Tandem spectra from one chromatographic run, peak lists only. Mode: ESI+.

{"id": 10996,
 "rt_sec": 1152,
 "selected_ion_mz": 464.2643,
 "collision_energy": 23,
 "ms2": [[53.854, 100], [93.175, 92], [63.507, 91], [52.629, 82], [405.331, 79], [440.703, 78], [53.802, 77]]}

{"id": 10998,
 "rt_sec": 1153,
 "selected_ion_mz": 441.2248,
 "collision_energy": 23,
 "ms2": [[441.224, 100], [441.297, 6]]}

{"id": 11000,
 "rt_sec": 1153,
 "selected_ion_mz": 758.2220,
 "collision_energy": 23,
 "ms2": [[299.062, 100], [429.088, 61], [503.106, 47], [415.036, 41], [281.051, 40], [355.069, 34], [359.028, 33], [239.095, 20], [221.084, 16], [758.222, 10], [167.056, 9], [295.104, 8], [149.045, 7], [225.044, 6], [341.018, 5], [299.040, 5], [415.066, 4], [454.655, 4]]}

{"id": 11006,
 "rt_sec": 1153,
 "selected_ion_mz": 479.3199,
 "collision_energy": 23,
 "ms2": [[187.795, 100], [286.917, 99], [207.250, 91], [144.115, 91], [115.110, 88], [90.088, 84], [78.940, 83]]}

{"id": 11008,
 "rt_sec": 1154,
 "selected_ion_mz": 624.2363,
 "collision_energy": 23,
 "ms2": [[239.095, 100], [369.342, 72], [223.966, 67], [127.127, 66], [437.921, 63], [221.085, 60], [303.920, 59]]}

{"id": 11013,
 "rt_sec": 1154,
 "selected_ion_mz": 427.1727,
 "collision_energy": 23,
 "ms2": [[427.173, 100], [57.070, 1], [178.973, 1], [96.089, 1]]}

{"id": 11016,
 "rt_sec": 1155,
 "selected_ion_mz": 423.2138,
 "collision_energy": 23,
 "ms2": [[423.214, 100], [89.060, 2], [133.086, 1], [363.790, 1], [282.226, 1], [367.436, 1], [82.049, 1], [52.997, 1]]}

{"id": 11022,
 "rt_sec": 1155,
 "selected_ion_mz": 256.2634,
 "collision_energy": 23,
 "ms2": [[256.263, 100], [256.186, 1]]}

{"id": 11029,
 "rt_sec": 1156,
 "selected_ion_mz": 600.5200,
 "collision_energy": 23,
 "ms2": [[133.086, 100], [202.089, 95], [115.099, 56], [300.703, 49], [299.364, 47]]}

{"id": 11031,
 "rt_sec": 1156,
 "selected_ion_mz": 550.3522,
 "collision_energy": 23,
 "ms2": [[202.089, 100], [456.544, 64], [544.040, 60], [67.001, 59], [347.655, 55], [103.977, 48], [426.460, 45]]}

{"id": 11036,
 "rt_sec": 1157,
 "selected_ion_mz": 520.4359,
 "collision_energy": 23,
 "ms2": [[202.089, 100], [222.759, 64], [294.018, 50], [356.217, 49], [200.011, 48], [278.284, 48], [342.107, 47]]}

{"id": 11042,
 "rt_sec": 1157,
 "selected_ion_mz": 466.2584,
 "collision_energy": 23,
 "ms2": [[381.169, 100], [104.983, 54], [352.291, 54], [367.879, 48]]}

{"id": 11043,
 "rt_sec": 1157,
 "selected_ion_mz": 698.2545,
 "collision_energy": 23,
 "ms2": [[102.128, 100], [509.457, 29], [239.095, 29], [295.103, 17], [225.043, 15], [311.133, 15], [397.328, 15], [488.124, 15], [369.123, 14], [573.728, 14], [76.901, 13], [320.923, 13], [107.928, 12], [148.064, 12]]}

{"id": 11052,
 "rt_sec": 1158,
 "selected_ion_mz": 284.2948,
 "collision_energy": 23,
 "ms2": [[284.295, 100]]}

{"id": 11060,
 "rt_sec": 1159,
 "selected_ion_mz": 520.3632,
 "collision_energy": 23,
 "ms2": [[96.060, 100], [103.990, 99], [245.779, 92], [122.901, 83], [320.065, 81], [100.126, 80], [226.222, 79], [450.211, 78], [129.908, 78]]}

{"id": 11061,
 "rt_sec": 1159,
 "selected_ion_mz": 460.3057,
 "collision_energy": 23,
 "ms2": [[55.928, 100], [128.949, 94], [117.123, 85], [276.713, 82]]}

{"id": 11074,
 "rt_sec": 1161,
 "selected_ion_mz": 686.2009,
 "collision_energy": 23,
 "ms2": [[431.087, 100], [429.089, 42], [430.088, 31], [355.071, 28], [357.068, 27], [359.028, 27], [361.025, 27], [686.203, 15], [360.030, 12], [356.071, 12], [239.096, 11], [225.044, 9], [341.017, 7], [295.101, 6], [85.969, 6], [562.575, 6], [75.026, 6], [221.085, 5]]}

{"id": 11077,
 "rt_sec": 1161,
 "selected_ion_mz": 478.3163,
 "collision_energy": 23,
 "ms2": [[161.063, 100], [276.291, 98], [255.217, 95], [438.262, 93]]}

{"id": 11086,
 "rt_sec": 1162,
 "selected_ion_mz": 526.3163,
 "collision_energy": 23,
 "ms2": [[441.225, 100], [327.202, 31], [133.086, 15], [436.442, 13], [407.674, 12], [344.383, 12]]}

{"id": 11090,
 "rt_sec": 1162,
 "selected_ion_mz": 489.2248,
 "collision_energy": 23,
 "ms2": [[489.224, 100], [433.250, 1], [377.187, 1], [75.977, 1], [449.510, 1], [475.698, 1], [154.802, 1], [180.844, 1], [70.041, 1]]}

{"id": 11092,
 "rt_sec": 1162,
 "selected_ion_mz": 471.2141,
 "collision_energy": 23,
 "ms2": [[471.214, 100], [81.050, 3], [205.820, 3], [459.803, 3], [97.098, 2], [429.969, 2], [111.887, 2], [121.838, 2]]}

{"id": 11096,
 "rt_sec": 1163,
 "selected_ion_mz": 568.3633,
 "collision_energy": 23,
 "ms2": [[483.272, 100], [195.815, 19], [83.062, 18], [397.976, 18]]}

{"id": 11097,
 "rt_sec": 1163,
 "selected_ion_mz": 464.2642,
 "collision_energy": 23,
 "ms2": [[70.034, 100], [80.987, 88], [172.908, 84], [53.067, 84], [308.764, 83], [59.918, 79]]}

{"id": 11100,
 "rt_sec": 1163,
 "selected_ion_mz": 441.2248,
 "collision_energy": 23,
 "ms2": [[441.224, 100], [441.298, 6]]}

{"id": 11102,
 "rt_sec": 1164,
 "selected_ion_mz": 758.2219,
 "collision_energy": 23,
 "ms2": [[299.062, 100], [429.088, 55], [503.107, 47], [355.070, 37], [415.036, 34], [281.051, 32], [359.029, 31], [239.095, 22], [221.085, 17], [149.045, 13], [295.104, 10], [758.221, 8], [167.056, 8], [341.018, 6], [225.043, 5], [429.120, 5], [344.978, 4], [405.397, 4]]}

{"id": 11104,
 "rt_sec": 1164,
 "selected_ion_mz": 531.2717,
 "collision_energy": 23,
 "ms2": [[531.272, 100], [194.109, 3], [247.079, 3], [164.973, 3], [327.196, 3], [444.160, 2], [200.838, 2], [64.978, 2], [327.927, 2]]}

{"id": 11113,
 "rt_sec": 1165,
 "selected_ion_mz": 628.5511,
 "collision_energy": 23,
 "ms2": [[252.941, 100], [415.254, 86], [586.795, 84], [278.294, 82], [215.844, 79], [117.901, 75], [159.204, 71]]}

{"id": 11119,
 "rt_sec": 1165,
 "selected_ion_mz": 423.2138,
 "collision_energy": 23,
 "ms2": [[423.214, 100], [89.060, 2], [233.963, 1]]}

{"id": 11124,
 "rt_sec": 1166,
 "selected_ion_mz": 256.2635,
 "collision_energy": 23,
 "ms2": [[256.263, 100], [256.186, 1]]}

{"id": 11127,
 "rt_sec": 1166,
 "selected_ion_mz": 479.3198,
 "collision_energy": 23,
 "ms2": [[413.125, 100], [68.023, 97], [362.308, 90], [133.959, 81], [225.863, 79]]}

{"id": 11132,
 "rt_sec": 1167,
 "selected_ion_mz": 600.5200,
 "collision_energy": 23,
 "ms2": [[99.174, 100], [86.690, 94], [65.186, 90], [185.061, 86], [151.755, 85], [70.641, 81], [63.395, 81], [135.000, 79], [70.668, 78], [292.348, 77], [83.663, 75]]}

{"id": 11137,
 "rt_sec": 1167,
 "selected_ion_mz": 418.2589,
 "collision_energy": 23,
 "ms2": [[418.259, 100], [202.089, 72], [64.068, 39], [191.934, 39], [178.821, 38], [111.878, 37], [376.661, 37], [51.920, 37], [255.731, 36], [144.153, 36], [373.378, 36], [56.073, 35], [187.963, 31]]}

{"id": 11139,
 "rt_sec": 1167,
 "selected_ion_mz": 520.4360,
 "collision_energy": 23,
 "ms2": [[70.958, 100], [140.159, 100], [108.844, 99], [135.176, 99], [441.125, 99], [217.900, 97], [247.943, 96], [130.970, 95], [307.368, 91], [73.039, 84]]}

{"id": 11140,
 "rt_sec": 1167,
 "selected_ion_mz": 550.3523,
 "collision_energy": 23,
 "ms2": [[202.089, 100], [181.028, 74], [248.096, 63], [465.773, 59], [203.070, 58], [428.710, 56], [358.281, 55], [515.344, 52], [81.900, 52]]}

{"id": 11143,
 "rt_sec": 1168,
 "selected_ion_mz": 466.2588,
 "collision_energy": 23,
 "ms2": [[381.168, 100], [107.967, 74], [394.984, 40], [173.166, 39], [193.833, 37]]}

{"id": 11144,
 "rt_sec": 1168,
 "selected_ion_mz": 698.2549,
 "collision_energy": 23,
 "ms2": [[102.128, 100], [509.455, 52], [295.103, 37], [221.084, 33], [239.095, 31], [369.121, 30], [397.331, 25], [537.488, 24], [425.362, 23], [151.840, 21], [126.981, 18]]}

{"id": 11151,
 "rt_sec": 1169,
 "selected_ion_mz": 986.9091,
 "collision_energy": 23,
 "ms2": [[202.089, 100], [104.087, 69], [562.106, 64], [283.212, 57], [171.044, 52], [150.987, 51]]}

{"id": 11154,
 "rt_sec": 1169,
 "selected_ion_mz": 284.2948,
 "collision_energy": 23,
 "ms2": [[284.294, 100]]}

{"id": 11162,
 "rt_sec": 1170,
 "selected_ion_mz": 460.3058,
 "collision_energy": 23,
 "ms2": [[419.052, 100], [307.759, 86], [206.064, 86], [456.558, 85], [223.793, 81], [300.968, 79], [207.805, 76]]}

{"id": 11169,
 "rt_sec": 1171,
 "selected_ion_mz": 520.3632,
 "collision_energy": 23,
 "ms2": [[237.184, 100], [471.558, 100], [72.918, 99], [204.800, 98], [107.138, 96], [83.024, 84]]}

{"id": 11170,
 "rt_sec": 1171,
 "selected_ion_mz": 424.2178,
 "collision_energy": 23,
 "ms2": [[424.217, 100], [202.089, 6], [182.852, 3], [397.025, 3], [81.070, 3]]}

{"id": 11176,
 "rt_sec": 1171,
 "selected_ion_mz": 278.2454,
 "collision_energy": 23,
 "ms2": [[278.246, 100], [149.024, 42], [181.933, 16], [102.107, 14], [148.863, 14]]}

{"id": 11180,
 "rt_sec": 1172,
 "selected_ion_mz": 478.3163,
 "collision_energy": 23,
 "ms2": [[66.070, 100], [412.316, 91], [163.967, 90], [281.349, 86], [84.957, 85], [116.140, 85], [460.905, 84], [449.168, 83], [152.011, 82], [368.021, 80], [459.896, 80], [76.896, 80]]}

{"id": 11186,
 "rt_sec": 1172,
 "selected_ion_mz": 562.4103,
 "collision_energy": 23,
 "ms2": [[328.366, 100], [142.929, 93], [358.724, 92], [86.889, 91], [318.067, 88], [255.873, 82], [161.092, 81], [220.993, 79]]}

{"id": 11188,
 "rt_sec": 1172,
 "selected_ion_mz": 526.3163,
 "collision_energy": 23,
 "ms2": [[441.224, 100], [327.202, 29], [107.967, 22], [202.066, 16], [503.048, 12], [80.944, 12], [73.930, 11], [299.213, 11], [133.086, 10], [457.279, 10], [326.344, 9]]}

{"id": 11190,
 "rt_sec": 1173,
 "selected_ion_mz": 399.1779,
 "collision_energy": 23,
 "ms2": [[399.178, 100], [134.118, 1], [116.107, 1], [381.355, 1], [380.353, 1]]}

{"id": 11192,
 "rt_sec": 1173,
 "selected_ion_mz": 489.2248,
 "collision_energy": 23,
 "ms2": [[489.224, 100], [433.250, 1], [202.066, 1], [377.188, 1], [291.101, 1], [179.047, 1], [453.300, 1], [254.040, 1], [137.176, 1], [52.984, 1]]}

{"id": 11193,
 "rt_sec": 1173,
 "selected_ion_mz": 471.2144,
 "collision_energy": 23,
 "ms2": [[471.214, 100], [58.004, 2], [57.020, 2], [205.913, 2], [257.182, 2], [320.846, 2], [55.917, 2]]}

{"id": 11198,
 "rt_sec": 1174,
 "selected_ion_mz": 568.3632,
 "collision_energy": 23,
 "ms2": [[483.271, 100], [202.066, 38], [490.892, 24], [143.893, 21], [190.965, 20], [470.692, 20], [409.010, 19], [64.030, 18]]}

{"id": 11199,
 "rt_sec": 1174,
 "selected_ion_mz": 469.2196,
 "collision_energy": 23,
 "ms2": [[469.219, 100], [210.784, 3], [413.416, 2], [137.107, 2], [175.795, 2]]}

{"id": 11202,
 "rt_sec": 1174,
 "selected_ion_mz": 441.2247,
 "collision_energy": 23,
 "ms2": [[441.224, 100], [441.297, 6]]}

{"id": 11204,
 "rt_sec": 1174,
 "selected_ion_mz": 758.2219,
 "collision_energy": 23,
 "ms2": [[299.062, 100], [429.088, 63], [503.107, 61], [355.070, 49], [359.029, 40], [415.037, 37], [281.051, 32], [221.084, 21], [239.095, 17], [295.105, 15], [149.045, 12], [225.043, 10], [341.019, 9], [299.082, 7], [475.006, 7], [167.056, 6], [154.925, 4], [190.779, 4]]}

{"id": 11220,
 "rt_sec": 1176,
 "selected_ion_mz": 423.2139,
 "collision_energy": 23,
 "ms2": [[423.214, 100], [89.060, 3], [363.789, 1], [136.030, 1], [94.918, 1], [79.962, 1], [83.085, 1], [300.974, 1]]}

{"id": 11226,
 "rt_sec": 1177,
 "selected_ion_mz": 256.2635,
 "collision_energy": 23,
 "ms2": [[256.263, 100], [256.185, 1]]}

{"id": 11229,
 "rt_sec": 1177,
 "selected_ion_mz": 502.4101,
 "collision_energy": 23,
 "ms2": [[299.062, 100], [415.035, 52], [149.045, 42], [100.127, 36], [281.053, 35], [280.887, 34], [401.045, 29], [358.765, 29], [172.863, 27], [239.095, 26]]}

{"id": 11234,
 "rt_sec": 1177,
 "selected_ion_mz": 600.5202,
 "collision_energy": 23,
 "ms2": [[202.066, 100], [415.253, 89], [134.795, 75], [122.722, 73], [126.040, 73], [94.827, 71], [74.153, 69], [304.413, 66], [162.522, 62]]}

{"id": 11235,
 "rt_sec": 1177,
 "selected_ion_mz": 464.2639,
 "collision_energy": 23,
 "ms2": [[202.089, 100], [380.893, 64], [461.743, 60], [455.926, 58], [212.009, 58], [214.816, 58], [308.126, 56], [310.349, 56], [92.878, 51], [300.291, 49], [292.778, 48]]}

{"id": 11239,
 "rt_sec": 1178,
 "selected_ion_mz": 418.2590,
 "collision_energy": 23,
 "ms2": [[202.089, 100], [326.328, 62], [264.173, 60], [404.416, 58], [99.866, 57], [304.943, 56], [102.877, 53], [106.896, 51]]}

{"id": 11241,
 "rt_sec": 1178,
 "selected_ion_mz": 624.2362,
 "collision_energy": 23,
 "ms2": [[367.946, 100], [103.930, 98], [259.067, 90], [273.142, 79], [195.127, 77]]}

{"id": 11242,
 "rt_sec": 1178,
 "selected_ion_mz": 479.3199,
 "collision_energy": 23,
 "ms2": [[202.089, 100], [397.354, 59], [137.176, 58], [372.900, 57], [276.959, 54], [113.917, 49], [214.993, 47], [91.085, 47], [114.971, 47], [125.921, 47], [127.138, 46]]}

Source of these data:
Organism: Homo sapiens
Mass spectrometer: Thermo Orbitrap Exploris 240
This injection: material: cultured fibroblast cells; time: 24 hours post infection; treatment: mock infection; strain: HFF-hTERT fibroblasts; infection status: Uninfected
Project: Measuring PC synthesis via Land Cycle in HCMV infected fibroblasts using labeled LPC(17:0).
